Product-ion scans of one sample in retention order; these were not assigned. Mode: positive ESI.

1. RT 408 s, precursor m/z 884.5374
Mz: [884.534, 449.287, 840.510, 197.129, 856.541, 450.290]
ab: [100, 5, 2, 2, 2, 1]

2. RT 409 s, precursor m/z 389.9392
Mz: [251.848, 253.846, 249.850, 148.087, 122.071, 303.168, 260.161, 189.113, 277.188, 223.853, 389.938, 231.135, 201.113, 177.088, 173.937, 252.851, 171.939, 283.151, 243.136, 229.120, 248.161, 218.140, 221.854, 225.851, 139.098, 110.071, 256.130, 239.103, 152.088, 268.874, 134.072, 241.119, 250.852, 265.019, 207.100, 136.088]
ab: [100, 50, 48, 21, 19, 13, 10, 9, 9, 9, 9, 8, 8, 8, 8, 7, 6, 6, 6, 5, 5, 4, 4, 4, 4, 4, 4, 4, 4, 3, 3, 3, 3, 3, 3, 3]

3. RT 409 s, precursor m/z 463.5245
Mz: [171.939, 173.937, 122.071, 188.966, 137.082, 190.963, 463.523, 239.103, 120.056, 227.104, 241.119, 309.022, 215.105, 461.409, 240.109, 310.028, 202.965, 145.942, 172.942, 229.120, 110.070, 284.080, 282.070, 200.966, 121.064, 276.065, 275.068, 188.092, 189.100, 370.044, 251.848]
ab: [100, 99, 18, 14, 13, 13, 11, 11, 10, 9, 8, 7, 6, 6, 6, 6, 5, 5, 5, 5, 5, 5, 5, 5, 5, 5, 5, 5, 5, 5, 5]

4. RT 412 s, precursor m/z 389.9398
Mz: [251.847, 249.849, 253.845, 148.087, 303.167, 260.162, 189.113, 277.188, 223.852, 231.135, 201.113, 122.071, 252.851, 389.938, 221.855, 218.140, 248.162, 243.135, 225.851, 152.087, 136.087, 160.087, 250.853, 139.098, 265.019, 165.114, 254.849, 98.072, 134.071, 304.169, 96.056, 171.939, 173.937, 214.108, 286.141, 149.090]
ab: [100, 49, 49, 23, 14, 11, 10, 10, 10, 9, 9, 7, 6, 5, 5, 5, 5, 5, 4, 4, 4, 3, 3, 3, 3, 3, 3, 3, 2, 2, 2, 2, 2, 2, 2, 2]

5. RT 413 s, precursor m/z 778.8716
Mz: [148.087, 277.188, 778.867, 776.870, 260.162, 218.140, 160.087, 528.028, 248.161, 278.191, 149.090, 177.114, 201.113, 530.026, 243.135, 84.056, 526.031, 231.136, 189.114, 529.030, 511.002, 165.113, 219.141, 261.164, 415.954, 499.001, 468.979, 136.087, 303.167, 98.072, 163.098, 229.120, 214.109, 512.999, 249.164, 246.146]
ab: [100, 70, 54, 37, 30, 27, 23, 20, 16, 11, 9, 9, 9, 9, 9, 8, 8, 8, 6, 5, 5, 4, 4, 4, 3, 3, 3, 3, 2, 2, 2, 2, 2, 2, 2, 2]

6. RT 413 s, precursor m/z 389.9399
Mz: [251.848, 249.850, 253.846, 148.087, 303.168, 260.162, 223.853, 277.188, 189.113, 201.113, 231.135, 248.162, 122.071, 218.140, 243.136, 221.855, 252.851, 389.938, 225.851, 136.087, 160.087, 152.088, 265.019, 139.098, 165.114, 250.853, 214.109, 98.072, 134.072, 254.849, 96.056, 219.137, 177.114, 286.141, 149.090]
ab: [100, 51, 47, 23, 13, 11, 10, 10, 10, 9, 9, 6, 6, 6, 5, 5, 5, 5, 5, 4, 3, 3, 3, 3, 3, 3, 3, 3, 3, 2, 2, 2, 2, 2, 2]

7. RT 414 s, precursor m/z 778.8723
Mz: [148.087, 277.188, 778.868, 776.870, 260.162, 160.087, 218.140, 528.029, 248.162, 149.090, 177.114, 201.114, 231.135, 530.027, 278.191, 526.031, 243.135, 84.056, 189.114, 529.031, 415.954, 511.001, 499.003, 261.166, 468.981, 219.143, 165.114, 249.162, 161.090, 527.034, 229.120, 303.168, 163.098]
ab: [100, 65, 53, 36, 29, 24, 24, 22, 16, 10, 10, 9, 9, 8, 8, 8, 8, 7, 5, 5, 5, 4, 4, 4, 3, 3, 3, 2, 2, 2, 2, 2, 2]

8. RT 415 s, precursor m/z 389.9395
Mz: [251.848, 249.850, 253.846, 148.087, 303.168, 260.162, 277.189, 223.853, 189.114, 201.114, 231.136, 218.140, 252.851, 122.072, 243.136, 248.162, 389.938, 221.855, 225.851, 152.087, 136.087, 160.087, 265.020, 139.098, 250.853, 254.849, 165.114, 98.072, 219.137, 214.109, 286.141, 134.072, 96.056, 177.114, 304.170]
ab: [100, 52, 49, 24, 14, 12, 11, 10, 9, 9, 9, 6, 6, 5, 5, 5, 5, 5, 4, 4, 4, 4, 3, 3, 3, 3, 3, 3, 2, 2, 2, 2, 2, 2, 2]

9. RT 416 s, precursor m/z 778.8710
Mz: [148.087, 277.189, 778.870, 776.872, 260.163, 218.140, 160.087, 528.030, 248.162, 177.114, 278.192, 526.032, 149.090, 231.136, 530.028, 243.135, 201.114, 84.057, 189.114, 415.956, 529.033, 511.003, 165.114, 261.165, 219.142, 468.983, 499.002, 214.109, 249.166, 527.034, 229.119, 161.090, 98.072]
ab: [100, 68, 58, 37, 28, 26, 24, 21, 17, 10, 10, 9, 9, 9, 8, 8, 8, 6, 5, 4, 4, 4, 4, 4, 4, 3, 3, 2, 2, 2, 2, 2, 2]

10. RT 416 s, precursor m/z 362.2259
Mz: [362.225, 200.144, 214.159, 171.940, 146.097, 215.167, 173.938, 228.176]
ab: [100, 15, 15, 10, 9, 8, 7, 5]

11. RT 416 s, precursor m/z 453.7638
Mz: [453.763, 173.938, 171.940, 442.772, 120.081, 443.273, 169.133, 70.067, 443.777]
ab: [100, 21, 17, 15, 7, 7, 4, 4, 4]

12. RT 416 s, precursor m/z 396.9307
Mz: [251.848, 249.850, 253.846, 215.093, 257.115, 268.874, 274.142, 189.114, 129.061, 245.114, 223.853, 266.877, 171.940, 252.851, 173.936, 262.996, 172.086, 203.093, 263.994, 270.873, 225.852, 187.099, 198.066, 221.855, 232.119, 214.108, 122.072, 262.140, 170.071]
ab: [100, 53, 49, 19, 17, 15, 12, 12, 10, 10, 10, 8, 7, 7, 7, 6, 5, 5, 5, 5, 4, 4, 4, 4, 4, 4, 4, 4, 3]

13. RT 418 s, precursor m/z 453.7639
Mz: [453.763, 173.937, 171.940, 442.772, 443.273, 120.081, 197.129, 251.848, 169.133]
ab: [100, 20, 16, 16, 7, 7, 5, 4, 4]

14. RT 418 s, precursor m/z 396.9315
Mz: [251.848, 249.850, 253.846, 215.093, 257.116, 129.061, 189.114, 268.875, 274.142, 245.115, 223.854, 270.873, 203.094, 262.996, 171.939, 172.087, 252.852, 173.938, 266.877, 198.065, 122.071, 221.855, 146.951, 262.143, 160.087, 186.067, 225.852, 240.088]
ab: [100, 49, 46, 20, 19, 12, 11, 11, 9, 9, 9, 8, 7, 7, 6, 6, 6, 6, 5, 5, 5, 4, 4, 4, 4, 4, 4, 4]

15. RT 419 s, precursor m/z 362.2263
Mz: [362.225, 214.159, 200.143, 171.940, 215.167, 146.097, 173.937, 228.175]
ab: [100, 16, 16, 12, 12, 11, 10, 5]

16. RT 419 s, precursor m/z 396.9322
Mz: [251.848, 253.846, 249.850, 257.114, 215.093, 268.875, 223.854, 274.141, 171.940, 245.114, 173.937, 189.114, 252.851, 129.061, 203.095, 270.873, 262.141, 225.851, 172.087, 221.855, 266.877, 160.087, 263.994]
ab: [100, 51, 49, 19, 18, 13, 9, 9, 8, 8, 7, 7, 7, 7, 6, 6, 6, 6, 5, 5, 5, 5, 5]

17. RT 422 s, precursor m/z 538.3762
Mz: [538.375, 173.938, 171.939, 520.364, 251.849, 389.940, 249.850, 148.088, 521.367]
ab: [100, 23, 15, 14, 11, 8, 7, 6, 5]

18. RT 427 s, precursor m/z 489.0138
Mz: [251.017, 253.016, 172.100, 171.940, 173.937, 158.084, 249.002, 131.074, 239.000, 237.002, 292.044, 428.943, 211.990, 251.848, 209.990, 489.012, 294.043, 143.073, 122.072, 221.991, 252.021, 426.944, 223.989, 130.065, 190.133, 254.019, 430.940, 170.085, 148.086, 263.001, 171.091, 207.976, 253.846, 347.018, 261.003, 188.966]
ab: [100, 83, 57, 45, 44, 32, 31, 31, 21, 21, 18, 16, 15, 14, 13, 13, 13, 13, 10, 10, 9, 9, 9, 8, 8, 8, 8, 8, 8, 7, 7, 7, 7, 6, 6, 6]

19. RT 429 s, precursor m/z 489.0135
Mz: [251.017, 253.016, 172.100, 173.937, 171.940, 131.074, 158.084, 249.002, 239.000, 237.003, 428.942, 294.043, 292.044, 209.992, 211.990, 143.073, 252.021, 221.991, 489.012, 254.019, 170.084, 430.941, 251.848, 223.989, 207.975, 426.944, 130.066, 171.092, 261.001, 122.072, 347.018, 487.014, 148.088, 235.993, 249.850, 137.082]
ab: [100, 95, 62, 47, 44, 37, 36, 28, 23, 22, 18, 18, 17, 17, 16, 15, 15, 14, 13, 11, 10, 10, 10, 10, 9, 9, 7, 7, 7, 7, 6, 6, 6, 6, 5, 5]

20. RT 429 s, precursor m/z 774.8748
Mz: [148.087, 277.189, 260.162, 218.140, 160.087, 774.872, 528.029, 248.162, 526.030, 177.113, 278.190, 201.115, 243.136, 231.135, 149.090, 772.928, 772.425, 84.056, 506.970, 189.113, 523.997, 772.839, 415.956, 165.114, 511.004, 509.004, 413.955, 468.982, 527.035, 497.004, 529.030, 261.165, 303.166, 256.143, 428.052]
ab: [100, 70, 28, 24, 24, 18, 17, 17, 15, 11, 9, 8, 8, 8, 7, 7, 6, 6, 5, 5, 5, 5, 5, 4, 4, 3, 3, 3, 3, 3, 3, 3, 3, 3, 3]

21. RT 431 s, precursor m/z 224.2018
Mz: [224.201, 222.221]
ab: [100, 10]

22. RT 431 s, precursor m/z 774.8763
Mz: [148.087, 277.189, 260.163, 218.140, 160.087, 248.162, 774.874, 528.030, 526.031, 177.114, 201.114, 243.135, 84.056, 231.137, 278.192, 772.423, 149.090, 772.929, 165.115, 189.113, 523.997, 413.958, 506.972, 530.028, 529.032, 415.954, 511.002, 261.166, 527.034, 509.003, 219.142, 772.841]
ab: [100, 64, 26, 26, 23, 17, 15, 15, 14, 10, 9, 9, 9, 8, 7, 7, 5, 5, 5, 5, 4, 4, 4, 4, 3, 3, 3, 3, 3, 3, 3, 3]

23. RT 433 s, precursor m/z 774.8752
Mz: [148.087, 277.189, 218.140, 260.162, 160.087, 528.030, 526.032, 248.162, 774.869, 177.114, 231.135, 201.114, 243.136, 149.090, 84.056, 278.189, 530.028, 511.003, 189.113, 509.004, 772.426, 772.926, 415.955]
ab: [100, 70, 28, 27, 22, 18, 17, 14, 14, 12, 8, 8, 7, 7, 7, 6, 5, 5, 5, 5, 4, 4, 4]

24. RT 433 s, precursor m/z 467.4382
Mz: [467.436, 173.937, 171.939, 122.072, 110.072, 190.965, 127.098]
ab: [100, 36, 35, 14, 9, 5, 4]

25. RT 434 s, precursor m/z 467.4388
Mz: [467.436, 173.938, 171.939, 122.071, 110.072, 190.965]
ab: [100, 25, 25, 9, 8, 4]

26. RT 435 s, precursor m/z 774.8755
Mz: [148.087, 277.189, 260.162, 160.087, 218.140, 528.030, 248.162, 774.872, 526.030, 177.114, 278.192, 243.136, 231.136, 84.055, 201.114, 415.955, 149.090, 189.114, 165.113]
ab: [100, 68, 33, 25, 24, 18, 17, 16, 14, 10, 9, 7, 7, 7, 6, 5, 5, 5, 5]

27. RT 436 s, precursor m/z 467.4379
Mz: [467.437, 173.938, 171.940, 122.071, 110.072, 98.072, 190.964]
ab: [100, 32, 25, 11, 10, 4, 4]

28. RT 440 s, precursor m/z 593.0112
Mz: [215.093, 172.087, 198.066, 232.119, 593.006, 189.113, 575.981, 403.052, 405.050, 203.092, 173.938, 172.050, 171.939, 591.010, 186.067, 577.978, 160.087, 573.982, 189.077, 173.090, 216.095, 199.069, 422.077, 576.984, 404.053, 233.122, 362.042, 360.045, 406.050, 420.079, 374.024, 146.072, 386.024, 550.000, 170.072, 220.120]
ab: [100, 97, 60, 44, 44, 31, 29, 29, 27, 23, 22, 22, 22, 20, 18, 14, 14, 13, 12, 12, 12, 8, 7, 6, 6, 6, 6, 5, 5, 5, 5, 5, 5, 5, 5, 5]

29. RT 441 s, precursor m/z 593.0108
Mz: [172.087, 215.093, 198.066, 593.008, 232.120, 189.114, 403.051, 575.982, 405.050, 172.051, 591.010, 203.093, 186.066, 173.938, 171.940, 160.087, 577.980, 573.985, 216.096, 173.091, 189.078, 199.069, 576.984, 404.054, 420.078, 422.078, 386.024, 388.024, 233.122, 360.046, 362.044, 220.120, 170.072, 406.052, 374.026, 550.002]
ab: [100, 92, 59, 43, 42, 34, 30, 28, 26, 23, 20, 20, 20, 18, 17, 15, 14, 13, 12, 11, 10, 7, 7, 6, 6, 6, 5, 5, 5, 5, 4, 4, 4, 4, 4, 4]

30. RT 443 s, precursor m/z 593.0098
Mz: [172.087, 215.093, 198.066, 232.119, 593.008, 189.114, 575.981, 403.051, 405.049, 172.051, 186.066, 203.093, 591.010, 171.939, 173.937, 577.979, 160.087, 573.983, 173.090, 216.096, 189.077, 199.069, 420.078, 576.984, 170.071, 404.054, 233.123, 422.077, 360.046, 386.025, 406.053, 388.022, 220.119, 376.022, 550.003, 146.071]
ab: [100, 94, 57, 46, 43, 31, 29, 29, 27, 24, 21, 20, 20, 18, 16, 14, 14, 13, 11, 11, 10, 7, 7, 7, 6, 6, 5, 5, 5, 5, 5, 5, 5, 4, 4, 4]

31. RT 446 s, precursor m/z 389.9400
Mz: [251.848, 249.850, 253.846, 148.087, 303.168, 122.072, 260.163, 277.189, 189.114, 223.853, 201.114, 231.136, 218.140, 389.939, 252.851, 243.136, 248.162, 225.851, 221.855, 152.088, 136.088, 160.088, 139.098, 265.020, 286.141, 177.114, 165.115, 173.938, 110.072, 254.849, 98.072, 219.138, 172.087, 214.109, 250.853, 229.120]
ab: [100, 49, 49, 26, 12, 12, 11, 10, 10, 10, 9, 8, 7, 7, 6, 6, 5, 5, 5, 5, 4, 4, 4, 3, 3, 3, 3, 3, 3, 3, 2, 2, 2, 2, 2, 2]

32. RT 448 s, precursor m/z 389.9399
Mz: [251.848, 249.850, 253.846, 148.087, 303.168, 122.072, 260.163, 223.853, 201.114, 277.189, 189.114, 231.136, 389.940, 218.141, 243.136, 221.856, 252.851, 248.162, 136.088, 152.087, 225.852, 139.098, 160.088, 96.057, 173.938, 98.072, 250.853, 265.021, 171.940, 165.114, 214.109, 229.121, 134.072, 387.941, 254.849, 149.089]
ab: [100, 46, 46, 23, 12, 11, 11, 10, 10, 9, 9, 8, 7, 6, 6, 6, 5, 5, 5, 4, 4, 4, 4, 3, 3, 3, 3, 3, 3, 3, 3, 2, 2, 2, 2, 2]

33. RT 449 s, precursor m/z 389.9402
Mz: [251.848, 249.850, 253.846, 148.087, 303.168, 122.072, 277.189, 223.854, 260.162, 201.114, 189.114, 389.940, 231.135, 248.162, 252.851, 218.141, 221.855, 243.135, 225.851, 139.098, 152.087, 136.088, 160.087, 250.854, 171.940, 265.019, 387.941, 110.072, 165.114, 330.891, 149.090, 96.056, 214.110, 304.170, 266.020, 134.072]
ab: [100, 52, 51, 26, 15, 12, 12, 11, 10, 9, 9, 9, 8, 6, 6, 6, 6, 6, 5, 4, 4, 4, 4, 3, 3, 3, 3, 3, 3, 3, 3, 3, 3, 3, 2, 2]

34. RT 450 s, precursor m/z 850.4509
Mz: [850.446, 433.183, 433.684, 846.884, 847.389]
ab: [100, 37, 33, 30, 14]

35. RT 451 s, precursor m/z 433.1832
Mz: [433.182, 130.066, 131.068, 173.938, 426.187, 368.654, 171.940]
ab: [100, 44, 6, 5, 5, 5, 4]

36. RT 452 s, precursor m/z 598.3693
Mz: [369.327, 370.330, 192.175, 371.335, 284.126, 227.102, 302.150]
ab: [100, 27, 10, 4, 4, 3, 2]

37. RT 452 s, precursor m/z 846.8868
Mz: [433.181, 846.884, 827.408, 433.683, 828.412, 434.183, 641.330, 799.414, 843.405]
ab: [100, 84, 56, 50, 31, 18, 14, 11, 11]

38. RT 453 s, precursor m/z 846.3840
Mz: [433.182, 846.382, 827.409, 433.684, 828.413, 434.185, 799.411, 641.332]
ab: [100, 76, 64, 53, 32, 13, 13, 10]

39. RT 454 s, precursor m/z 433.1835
Mz: [433.182, 130.066, 368.653, 426.189, 131.069]
ab: [100, 43, 6, 4, 4]

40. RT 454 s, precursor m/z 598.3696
Mz: [369.327, 370.330, 192.175, 371.336, 284.125, 302.150, 227.103, 70.066]
ab: [100, 27, 10, 4, 4, 3, 2, 2]

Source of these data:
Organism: Axinella (sponge)
Preparation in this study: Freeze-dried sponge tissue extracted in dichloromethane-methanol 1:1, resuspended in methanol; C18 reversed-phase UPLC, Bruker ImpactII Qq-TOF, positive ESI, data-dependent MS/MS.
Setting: Solomon Islands
Extract: dichloromethane-methanol (1:1)
Material: frozen sponge tissue
Method: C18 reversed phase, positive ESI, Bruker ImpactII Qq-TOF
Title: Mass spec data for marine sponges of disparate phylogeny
